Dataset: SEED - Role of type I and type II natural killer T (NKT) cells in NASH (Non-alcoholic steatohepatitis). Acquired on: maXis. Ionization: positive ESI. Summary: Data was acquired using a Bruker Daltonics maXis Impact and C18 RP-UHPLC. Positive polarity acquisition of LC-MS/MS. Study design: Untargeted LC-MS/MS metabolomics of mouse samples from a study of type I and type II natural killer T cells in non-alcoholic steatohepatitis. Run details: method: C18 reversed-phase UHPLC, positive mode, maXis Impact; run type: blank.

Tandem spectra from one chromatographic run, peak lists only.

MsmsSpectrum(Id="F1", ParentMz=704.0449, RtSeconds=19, mz_values=np.array([582.013,602.028,644.012,645.013,685.966,701.962]), intensity_values=np.array([3.0,8.7,100.0,12.2,3.1,2.4]))

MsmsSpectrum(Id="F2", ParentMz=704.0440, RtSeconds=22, mz_values=np.array([602.026,644.012,645.015,685.973,701.974]), intensity_values=np.array([10.3,100.0,14.8,2.4,2.8]))

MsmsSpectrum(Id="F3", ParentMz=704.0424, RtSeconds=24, mz_values=np.array([602.020,622.036,644.010,645.014,646.019]), intensity_values=np.array([6.7,2.3,100.0,13.1,2.3]))

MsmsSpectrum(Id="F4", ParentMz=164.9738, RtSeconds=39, mz_values=np.array([78.986,84.961,85.986,88.955,96.995,97.959,103.998,106.964,111.964,115.970,116.935,124.974,133.980,134.941,134.979,136.948,138.994,142.986,143.986,145.954,152.954,154.962]), intensity_values=np.array([5.2,18.3,5.1,8.0,8.2,21.6,7.2,19.6,4.7,31.4,4.8,43.8,100.0,16.4,6.5,10.7,5.3,84.0,5.5,6.1,12.6,6.1]))

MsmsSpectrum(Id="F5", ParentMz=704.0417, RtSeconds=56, mz_values=np.array([582.013,602.026,603.033,644.011,645.016,685.968]), intensity_values=np.array([2.7,11.4,3.0,100.0,15.1,2.5]))

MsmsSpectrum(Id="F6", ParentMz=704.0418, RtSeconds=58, mz_values=np.array([602.023,603.030,644.010,644.951,645.011]), intensity_values=np.array([12.8,2.7,100.0,2.5,12.7]))

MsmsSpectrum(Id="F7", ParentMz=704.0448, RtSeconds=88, mz_values=np.array([602.024,603.021,644.011,645.010,701.958]), intensity_values=np.array([13.0,2.7,100.0,9.0,2.5]))

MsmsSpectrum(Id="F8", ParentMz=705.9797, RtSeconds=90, mz_values=np.array([582.016,602.024,622.035,644.011,645.015,646.020,685.967,705.979]), intensity_values=np.array([4.3,13.8,2.8,100.0,19.2,3.2,3.5,26.1]))

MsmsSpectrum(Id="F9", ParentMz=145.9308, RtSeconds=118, mz_values=np.array([78.985,84.961,88.956,96.992,97.959,98.978,103.998,106.964,111.960,115.969,116.932,116.969,116.986,124.975,125.972,133.980,134.943,138.954,142.985]), intensity_values=np.array([8.1,30.4,7.0,5.5,26.3,7.7,9.9,33.8,6.1,27.1,9.1,5.9,7.7,55.9,7.2,100.0,20.9,13.6,61.0]))

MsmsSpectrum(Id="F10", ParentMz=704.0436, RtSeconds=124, mz_values=np.array([602.027,622.029,644.011,645.015,646.015,685.976]), intensity_values=np.array([11.6,2.5,100.0,12.5,3.3,3.4]))

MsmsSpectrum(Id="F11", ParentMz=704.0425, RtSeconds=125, mz_values=np.array([601.984,602.025,603.020,644.011,645.010,646.018,685.974]), intensity_values=np.array([2.2,10.9,2.2,100.0,11.4,2.8,3.3]))

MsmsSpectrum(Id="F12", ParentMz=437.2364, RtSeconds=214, mz_values=np.array([262.919,368.885,378.873,437.236]), intensity_values=np.array([5.6,5.3,11.0,100.0]))

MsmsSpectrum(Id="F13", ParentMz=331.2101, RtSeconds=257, mz_values=np.array([299.900,329.193,331.209]), intensity_values=np.array([1.8,14.5,100.0]))

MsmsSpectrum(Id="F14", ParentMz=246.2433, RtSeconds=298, mz_values=np.array([88.077,106.086,120.987,130.998,167.028,228.234,246.244]), intensity_values=np.array([10.8,11.3,6.5,5.3,5.9,19.3,100.0]))

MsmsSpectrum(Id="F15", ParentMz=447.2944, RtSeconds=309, mz_values=np.array([350.876,370.843,392.829,410.842,428.848,445.277,447.294]), intensity_values=np.array([6.7,5.9,4.9,9.7,6.0,91.3,100.0]))

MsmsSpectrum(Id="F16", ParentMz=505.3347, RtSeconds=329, mz_values=np.array([320.880,330.383,380.863,433.808,503.321,505.336]), intensity_values=np.array([4.3,4.0,4.7,4.7,80.6,100.0]))

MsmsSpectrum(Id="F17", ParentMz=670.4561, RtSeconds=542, mz_values=np.array([117.093,175.133,670.458]), intensity_values=np.array([7.6,9.0,100.0]))

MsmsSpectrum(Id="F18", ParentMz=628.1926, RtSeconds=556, mz_values=np.array([73.048,149.045,167.057,223.064,224.067,225.043,266.999,281.051,282.052,285.011,297.084,299.062,300.063,301.063,341.015,355.072,356.069,357.067,359.027,371.103,373.085,429.089]), intensity_values=np.array([8.7,7.7,6.4,56.6,9.9,25.8,13.9,22.8,6.7,34.3,7.2,38.8,10.7,7.8,10.5,100.0,36.1,20.0,19.3,20.3,7.7,8.3]))

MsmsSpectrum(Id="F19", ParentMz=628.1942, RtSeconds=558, mz_values=np.array([73.049,207.033,223.065,224.065,225.045,266.999,281.051,285.010,286.011,297.087,299.062,300.063,301.063,341.020,355.071,356.072,357.069,359.029,360.027,371.101,372.101,429.089]), intensity_values=np.array([8.8,9.9,59.7,11.7,25.5,13.2,20.9,34.1,11.5,8.6,45.3,12.2,6.9,11.9,100.0,35.5,23.3,24.6,8.9,27.0,7.7,7.1]))

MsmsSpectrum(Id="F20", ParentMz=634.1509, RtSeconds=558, mz_values=np.array([158.964,223.069,224.066,226.055,226.951,283.049,285.010,287.007,288.011,299.067,301.062,302.063,355.073,356.072,357.067,358.069,359.063,361.021,371.103,373.098,375.086,634.151]), intensity_values=np.array([5.3,5.9,8.9,9.5,6.1,5.7,6.7,6.2,5.2,7.3,8.0,5.3,6.3,17.3,14.5,10.6,6.2,7.0,5.9,6.3,6.3,100.0]))

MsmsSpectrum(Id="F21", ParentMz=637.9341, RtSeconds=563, mz_values=np.array([87.046,617.407,635.148,636.137]), intensity_values=np.array([100.0,52.4,69.2,39.4]))

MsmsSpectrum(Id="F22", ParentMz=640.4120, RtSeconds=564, mz_values=np.array([87.045,283.264,617.398,640.411]), intensity_values=np.array([12.4,4.4,5.8,100.0]))

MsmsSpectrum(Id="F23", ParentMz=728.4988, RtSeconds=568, mz_values=np.array([175.134,233.175,728.502]), intensity_values=np.array([5.0,6.3,100.0]))

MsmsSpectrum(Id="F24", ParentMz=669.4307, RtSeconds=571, mz_values=np.array([87.044,145.085,203.122,646.939,647.423,669.431]), intensity_values=np.array([16.0,5.4,5.8,4.9,5.9,100.0]))

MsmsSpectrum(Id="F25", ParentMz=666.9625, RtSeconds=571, mz_values=np.array([87.045]), intensity_values=np.array([100.0]))

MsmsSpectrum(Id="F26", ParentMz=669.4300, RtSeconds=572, mz_values=np.array([87.045,203.130,646.929,669.430]), intensity_values=np.array([15.3,4.2,3.0,100.0]))

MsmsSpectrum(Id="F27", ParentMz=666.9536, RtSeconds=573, mz_values=np.array([87.045,203.132,475.282,646.431]), intensity_values=np.array([100.0,24.1,27.6,47.3]))

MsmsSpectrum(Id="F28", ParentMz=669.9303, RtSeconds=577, mz_values=np.array([87.045,203.130,669.933]), intensity_values=np.array([15.8,7.6,100.0]))

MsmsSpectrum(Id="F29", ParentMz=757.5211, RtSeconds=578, mz_values=np.array([117.092,186.127,757.519]), intensity_values=np.array([7.6,4.8,100.0]))

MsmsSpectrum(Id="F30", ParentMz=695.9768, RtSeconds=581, mz_values=np.array([87.045,145.088,203.127,229.138,341.195,675.457]), intensity_values=np.array([100.0,31.5,62.0,33.9,26.8,27.5]))

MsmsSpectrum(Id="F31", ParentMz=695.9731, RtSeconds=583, mz_values=np.array([87.045,157.125,203.127,675.448,675.959]), intensity_values=np.array([100.0,20.5,36.1,19.8,22.5]))

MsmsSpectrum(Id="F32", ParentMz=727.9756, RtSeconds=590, mz_values=np.array([87.046,184.892,229.146,261.176,388.853,704.471,725.473,727.976]), intensity_values=np.array([12.5,3.6,3.6,4.0,4.2,5.5,4.2,100.0]))

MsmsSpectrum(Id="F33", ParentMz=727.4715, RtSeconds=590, mz_values=np.array([87.046,200.124,203.129,704.472,704.977,725.493,725.804,727.475]), intensity_values=np.array([13.4,3.1,6.7,5.2,5.3,4.4,3.0,100.0]))

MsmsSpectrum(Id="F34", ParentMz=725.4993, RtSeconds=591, mz_values=np.array([87.044,203.129,261.169,704.977]), intensity_values=np.array([100.0,41.6,18.9,27.4]))

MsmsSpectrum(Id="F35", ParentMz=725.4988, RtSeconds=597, mz_values=np.array([87.045,203.126,705.492,725.491]), intensity_values=np.array([86.9,69.0,47.0,100.0]))

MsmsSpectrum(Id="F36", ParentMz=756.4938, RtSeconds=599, mz_values=np.array([87.045,203.129,284.819,756.495]), intensity_values=np.array([15.3,11.2,5.0,100.0]))

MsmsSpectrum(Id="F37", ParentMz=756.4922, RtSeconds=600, mz_values=np.array([87.046,200.123,203.129,261.169,475.284,733.500,734.496,756.493]), intensity_values=np.array([17.1,3.8,2.7,3.9,2.3,2.7,3.6,100.0]))

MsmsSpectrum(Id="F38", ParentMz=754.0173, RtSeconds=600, mz_values=np.array([87.045,175.132,200.122,203.127,444.772,733.491]), intensity_values=np.array([100.0,24.3,43.4,29.1,21.1,18.2]))

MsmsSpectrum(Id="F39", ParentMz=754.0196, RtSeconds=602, mz_values=np.array([87.045,117.093,175.135,203.129,229.147,258.163,733.993]), intensity_values=np.array([100.0,11.7,13.7,34.9,26.1,21.4,21.1]))

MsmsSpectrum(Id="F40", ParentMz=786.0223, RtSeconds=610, mz_values=np.array([87.045,145.089,203.128,341.187,417.241,475.289,783.540,783.876,784.223,786.020]), intensity_values=np.array([19.5,3.9,4.6,2.7,2.7,2.6,6.1,5.5,5.3,100.0]))

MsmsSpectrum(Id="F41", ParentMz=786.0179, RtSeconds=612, mz_values=np.array([87.045,200.123,203.131,226.954,261.171,341.196,417.245,762.518,782.839,783.037,783.539,783.875,784.208,786.018]), intensity_values=np.array([18.7,2.5,3.9,2.4,2.3,2.3,3.2,2.4,3.0,4.3,4.4,4.2,2.8,100.0]))

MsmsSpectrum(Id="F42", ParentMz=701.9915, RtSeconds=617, mz_values=np.array([99.080,157.125,226.955,698.453,698.956,699.466]), intensity_values=np.array([22.4,56.9,31.8,65.2,100.0,68.8]))

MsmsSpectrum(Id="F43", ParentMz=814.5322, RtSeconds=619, mz_values=np.array([87.046,203.128,261.164,791.525,792.049,814.537]), intensity_values=np.array([19.6,4.8,6.0,4.5,4.9,100.0]))

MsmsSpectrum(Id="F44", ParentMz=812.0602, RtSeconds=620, mz_values=np.array([87.045,88.051,117.091,175.135,200.124,203.129,233.175,261.172,792.535]), intensity_values=np.array([100.0,13.1,13.9,13.0,19.6,26.9,14.8,18.5,14.5]))

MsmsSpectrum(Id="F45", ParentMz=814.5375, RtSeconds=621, mz_values=np.array([87.045,200.122,203.131,261.167,417.245,791.526,812.560,814.537]), intensity_values=np.array([22.4,4.9,5.7,2.6,2.0,3.0,2.6,100.0]))

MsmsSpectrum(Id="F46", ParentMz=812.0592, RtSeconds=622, mz_values=np.array([87.045,88.049,117.093,145.085,203.125,261.168,533.335,812.066]), intensity_values=np.array([100.0,19.3,27.6,22.6,48.2,45.7,19.6,21.1]))

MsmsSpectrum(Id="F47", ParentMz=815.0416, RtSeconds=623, mz_values=np.array([87.046,157.124,200.122,203.126,475.291,707.459,792.033,812.053,815.039]), intensity_values=np.array([21.6,2.9,4.1,3.0,3.2,2.4,2.2,3.8,100.0]))

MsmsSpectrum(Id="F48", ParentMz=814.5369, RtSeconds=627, mz_values=np.array([87.045,158.965,203.128,261.169,814.538]), intensity_values=np.array([18.7,4.2,4.3,4.3,100.0]))

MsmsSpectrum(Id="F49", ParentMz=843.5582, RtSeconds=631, mz_values=np.array([87.046,88.049,117.093,200.121,203.128,226.951,229.144,417.252,649.419,841.071,841.251,841.592,841.919,843.559]), intensity_values=np.array([23.5,2.7,3.5,3.4,7.1,3.0,4.0,2.7,2.6,2.8,3.8,9.6,7.4,100.0]))

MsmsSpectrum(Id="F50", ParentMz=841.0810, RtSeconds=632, mz_values=np.array([87.046,117.092,175.131,200.123,203.127]), intensity_values=np.array([100.0,15.5,18.6,24.7,32.2]))

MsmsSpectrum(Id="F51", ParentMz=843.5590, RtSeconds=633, mz_values=np.array([87.045,90.976,117.092,157.124,203.128,261.170,341.196,399.244,707.448,820.555,841.588,841.919,843.558]), intensity_values=np.array([22.3,2.2,2.7,2.7,8.8,2.7,2.3,2.4,2.6,2.3,8.5,8.4,100.0]))

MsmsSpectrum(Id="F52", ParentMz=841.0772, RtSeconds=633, mz_values=np.array([87.046,99.083,117.093,176.137,200.122,203.128,229.142,258.168]), intensity_values=np.array([100.0,20.5,17.6,19.2,32.0,38.8,34.9,16.1]))

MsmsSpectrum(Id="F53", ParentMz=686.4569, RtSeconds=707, mz_values=np.array([87.043,158.965,162.998,203.130,216.924,226.952,686.451]), intensity_values=np.array([4.8,7.6,5.2,5.7,5.7,13.6,100.0]))

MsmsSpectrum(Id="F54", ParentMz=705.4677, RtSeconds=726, mz_values=np.array([87.042,90.978,158.964,216.923,218.919,226.951,230.984,294.938,362.929,475.289,687.145,691.159,705.469]), intensity_values=np.array([7.1,7.7,18.1,6.6,9.1,65.9,5.1,8.0,7.0,5.7,4.6,4.5,100.0]))
